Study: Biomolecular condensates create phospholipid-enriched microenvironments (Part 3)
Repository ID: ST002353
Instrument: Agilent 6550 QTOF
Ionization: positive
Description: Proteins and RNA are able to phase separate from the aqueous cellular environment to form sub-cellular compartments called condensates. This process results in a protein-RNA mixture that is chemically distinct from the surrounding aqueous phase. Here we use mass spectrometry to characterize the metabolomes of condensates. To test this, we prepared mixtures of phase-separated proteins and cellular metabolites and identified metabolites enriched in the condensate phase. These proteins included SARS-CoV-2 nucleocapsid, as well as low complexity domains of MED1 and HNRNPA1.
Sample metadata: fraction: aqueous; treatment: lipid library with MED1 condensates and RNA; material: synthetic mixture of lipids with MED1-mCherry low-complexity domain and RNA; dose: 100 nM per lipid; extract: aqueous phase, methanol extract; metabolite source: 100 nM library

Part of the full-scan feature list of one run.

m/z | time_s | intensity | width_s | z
399.252 | 89 | 6.8e4 | 8 | -
352.323 | 90 | 6.2e5 | 12 | 1
415.214 | 90 | 5.2e4 | 11 | -
387.183 | 91 | 1.1e6 | 8 | 1
336.328 | 91 | 7.4e5 | 8 | 1
404.209 | 91 | 4.7e5 | 8 | 1
368.317 | 92 | 1.6e5 | 10 | 1
445.236 | 92 | 1.0e5 | 10 | 1
422.385 | 92 | 5.2e4 | 6 | -
294.208 | 93 | 3.5e5 | 4 | -
370.333 | 93 | 1.9e5 | 8 | 1
448.365 | 93 | 1.3e5 | 4 | 1
266.213 | 93 | 1.1e5 | 6 | -
394.354 | 94 | 4.5e5 | 5 | 1
350.309 | 94 | 1.6e5 | 10 | 1
377.327 | 94 | 1.4e5 | 5 | 1
372.348 | 94 | 9.9e4 | 7 | 1
366.302 | 94 | 7.7e4 | 10 | 1
492.391 | 95 | 1.3e5 | 4 | 1
458.350 | 95 | 1.0e5 | 5 | 1
380.339 | 95 | 7.6e4 | 5 | 1
256.229 | 95 | 7.0e4 | 8 | -
466.412 | 96 | 1.7e5 | 5 | 1
295.104 | 96 | 1.2e5 | 17 | 1
452.396 | 96 | 7.3e4 | 5 | 1
330.033 | 96 | 6.8e4 | 6 | -
220.171 | 96 | 5.5e4 | 9 | -
228.198 | 97 | 1.3e6 | 6 | 1
438.381 | 97 | 1.0e6 | 4 | 1
420.333 | 97 | 1.3e5 | 8 | -
386.328 | 97 | 1.0e5 | 7 | -
536.417 | 97 | 9.2e4 | 4 | 1
552.484 | 97 | 8.9e4 | 5 | -
211.171 | 97 | 7.0e4 | 7 | -
193.160 | 97 | 6.2e4 | 15 | -
508.312 | 97 | 5.3e4 | 6 | 1
242.213 | 97 | 5.2e4 | 14 | -
279.095 | 98 | 2.9e5 | 4 | -
471.380 | 98 | 1.5e5 | 4 | 1
305.197 | 98 | 1.3e5 | 7 | 1
